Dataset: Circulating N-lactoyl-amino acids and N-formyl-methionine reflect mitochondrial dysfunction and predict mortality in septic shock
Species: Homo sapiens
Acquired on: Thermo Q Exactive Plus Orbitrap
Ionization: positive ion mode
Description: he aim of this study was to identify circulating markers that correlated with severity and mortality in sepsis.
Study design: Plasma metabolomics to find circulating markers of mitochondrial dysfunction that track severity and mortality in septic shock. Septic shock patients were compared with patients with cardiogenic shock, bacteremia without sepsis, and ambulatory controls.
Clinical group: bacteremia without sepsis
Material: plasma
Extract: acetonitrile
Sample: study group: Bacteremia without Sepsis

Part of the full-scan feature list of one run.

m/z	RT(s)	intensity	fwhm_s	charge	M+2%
396.987	379	1.4e5	7	-	-
156.070	379	1.2e5	7	-	-
173.092	379	7.9e4	5	-	-
144.066	379	6.2e4	22	-	-
176.103	380	9.6e5	7	1	-
159.076	380	7.1e5	7	-	-
217.082	380	6.6e5	6	-	-
159.113	380	6.2e5	7	-	-
717.055	380	5.9e5	5	1	42
353.023	380	5.2e5	5	1	16
285.069	380	5.0e5	5	-	-
189.087	380	4.9e5	5	-	-
739.037	380	4.5e5	5	-	-
227.064	380	3.3e5	5	-	-
165.051	380	3.3e5	8	-	-
187.071	380	2.6e5	6	-	-
109.060	380	2.3e5	20	-	-
214.032	380	2.2e5	6	-	-
148.060	380	2.1e5	6	-	-
271.090	380	2.0e5	6	-	-
93.065	380	1.9e5	75	-	-
262.081	380	1.9e5	5	-	-
263.088	380	1.8e5	7	-	-
133.061	380	1.7e5	7	-	-
78.765	380	1.7e5	5	-	-
331.111	380	1.7e5	6	-	-
120.066	380	1.7e5	7	-	-
217.155	380	1.4e5	6	-	-
197.053	380	1.2e5	6	-	-
166.086	380	1.0e5	4	-	-
229.050	380	1.0e5	5	-	-
367.991	380	9.5e4	7	-	-
271.077	380	9.3e4	6	-	-
199.069	380	9.2e4	6	-	-
260.074	380	9.0e4	5	-	-
231.066	380	8.1e4	6	-	-
259.061	380	7.8e4	7	-	-
166.107	380	7.6e4	6	-	-
82.052	380	5.9e4	21	-	-
124.024	380	5.7e4	10	-	-
190.119	380	5.4e4	5	-	-
247.004	380	5.2e4	7	-	-
198.085	382	1.3e6	9	1	-
376.142	382	1.2e6	5	-	-
155.043	382	4.7e5	7	-	-
346.009	382	3.4e5	6	-	-
151.048	382	2.4e5	8	-	-
379.150	382	2.4e5	5	-	-
185.032	382	1.8e5	8	-	-
152.032	382	1.7e5	7	-	-
95.060	382	1.5e5	17	-	-
263.056	382	1.5e5	6	-	-
318.130	382	1.3e5	7	-	-
367.121	382	1.2e5	5	-	-
209.073	382	1.2e5	6	-	-
261.077	382	1.2e5	7	-	-
289.072	382	1.1e5	9	-	-
217.118	382	9.4e4	4	-	-
202.069	382	9.1e4	7	-	-
251.100	382	8.5e4	11	-	-
781.029	382	8.2e4	5	-	-
224.095	382	8.1e4	21	-	-
288.087	382	8.0e4	14	-	-
332.145	382	7.8e4	11	-	-
132.102	382	7.6e4	21	-	-
324.150	382	6.9e4	7	-	-
330.098	382	6.1e4	7	-	-
338.165	382	5.9e4	21	-	-
168.096	382	5.8e4	21	-	-
392.287	382	5.1e4	10	-	-
392.116	383	2.8e5	11	-	-
179.062	383	2.5e5	8	-	-
359.124	383	1.9e5	14	-	-
157.074	383	1.9e5	22	-	-
430.161	383	1.4e5	14	-	-
96.068	383	1.1e5	19	-	-
264.090	383	9.7e4	10	-	-
526.970	383	9.5e4	9	-	-
109.076	383	8.7e4	22	-	-
93.045	383	7.4e4	19	-	-
386.124	383	7.1e4	14	-	-
97.076	383	7.1e4	14	-	-
501.199	383	6.7e4	10	-	-
148.097	383	6.2e4	18	-	-
136.076	383	5.0e4	18	-	-
234.918	384	1.2e6	10	-	-
171.169	384	8.0e5	24	-	-
124.087	384	5.4e5	24	-	-
316.921	384	2.6e5	10	-	-
340.882	384	2.5e5	9	-	-
108.056	384	9.1e4	20	-	-
306.166	384	7.8e4	5	-	-
424.864	384	7.0e4	7	-	-
130.159	384	5.3e4	21	-	-
274.910	385	6.0e5	9	-	-
257.074	385	6.0e5	7	1	-
279.056	385	2.3e5	6	-	-
145.134	385	1.3e5	13	-	-
301.038	385	1.2e5	6	-	-
380.875	385	8.7e4	7	-	-
446.846	385	8.5e4	7	-	-
279.044	385	7.7e4	5	-	-
184.920	385	7.1e4	7	-	-
246.080	385	6.6e4	6	-	-
290.884	385	6.6e4	7	-	-
285.119	385	5.9e4	5	-	-
208.048	385	5.8e4	7	-	-
464.883	385	5.0e4	6	-	-
194.033	386	2.9e5	11	-	-
257.062	386	1.5e5	7	-	-
339.155	386	8.3e4	6	-	-
349.110	386	8.1e4	5	-	-
229.129	386	7.1e4	16	-	-
122.071	386	6.6e4	22	-	-
323.020	386	6.1e4	6	-	-
213.048	386	5.5e4	11	-	-
245.113	386	5.4e4	9	-	-
89.042	386	5.0e4	9	-	-
191.066	388	2.2e5	10	-	-
185.140	388	2.0e5	6	-	-
337.153	388	1.4e5	12	-	-
399.127	388	1.1e5	9	-	-
81.045	388	1.0e5	22	-	-
329.031	388	5.9e4	12	-	-
175.119	389	8.1e4	10	-	-
375.098	389	5.3e4	13	-	-
145.097	390	7.8e5	5	-	-
346.020	390	5.7e5	6	1	-
368.002	390	1.4e5	9	-	-
216.134	390	1.3e5	5	-	-
371.223	390	1.2e5	6	-	-
372.190	391	1.5e6	12	-	-
298.053	391	1.2e6	7	1	8
114.066	391	4.7e5	24	-	-
320.035	391	3.5e5	5	-	-
298.101	391	2.2e5	5	-	-
260.074	391	2.0e5	7	-	-
371.187	391	2.0e5	11	-	-
365.203	391	2.0e5	6	-	-
125.071	391	1.8e5	22	-	-
259.140	391	8.9e4	9	-	-
227.064	391	8.7e4	10	-	-
166.916	391	7.7e4	7	-	-
204.123	391	6.7e4	21	-	-
299.135	391	6.4e4	6	-	-
244.129	391	5.9e4	7	-	-
147.113	393	1.2e6	24	1	-
157.061	393	9.4e5	19	1	-
137.983	393	6.3e5	4	-	-
555.053	393	6.2e5	18	1	12
375.187	393	4.3e5	7	-	-
435.017	393	4.2e5	6	1	15
263.087	393	3.9e5	5	-	-
274.092	393	3.8e5	6	1	-
238.092	393	3.8e5	6	-	-
292.103	393	3.3e5	6	-	-
205.118	393	3.2e5	23	1	-
257.932	393	3.0e5	5	-	-
502.786	393	2.8e5	5	-	-
133.028	393	2.8e5	4	-	-
413.034	393	2.6e5	6	1	-
456.998	393	2.4e5	7	-	-
158.913	393	2.0e5	6	-	-
264.884	393	2.0e5	5	-	-
106.050	393	1.8e5	9	-	-
132.077	393	1.8e5	18	-	-
144.934	393	1.5e5	6	-	-
656.201	393	1.5e5	6	-	-
172.072	393	1.3e5	22	-	-
286.104	393	1.0e5	6	-	-
554.966	393	8.8e4	5	-	-
135.096	393	8.6e4	17	-	-
518.760	393	8.4e4	5	-	-
123.055	393	7.3e4	19	-	-
137.071	393	7.2e4	17	-	-
89.035	393	7.2e4	7	-	-
199.181	393	6.1e4	19	-	-
100.039	393	5.8e4	13	-	-
120.011	393	5.3e4	15	-	-
219.098	393	5.2e4	9	-	-
89.071	393	5.1e4	21	-	-
172.172	393	5.0e4	17	-	-
132.066	394	1.1e6	5	-	-
84.044	394	6.9e5	23	1	-
382.837	394	6.7e5	5	-	-
75.055	394	4.1e5	17	-	-
247.092	394	3.7e5	5	-	-
205.082	394	3.6e5	6	-	-
183.965	394	3.5e5	6	-	-
317.056	394	3.0e5	22	1	-
134.045	394	3.0e5	19	-	-
241.070	394	2.9e5	9	2	-
144.982	394	2.3e5	12	-	-
404.819	394	2.3e5	6	-	-
278.862	394	2.2e5	5	-	-
240.906	394	2.2e5	5	-	-
171.076	394	2.1e5	22	-	-
303.119	394	2.0e5	5	-	-
114.055	394	1.9e5	6	-	-
85.040	394	1.7e5	26	-	-
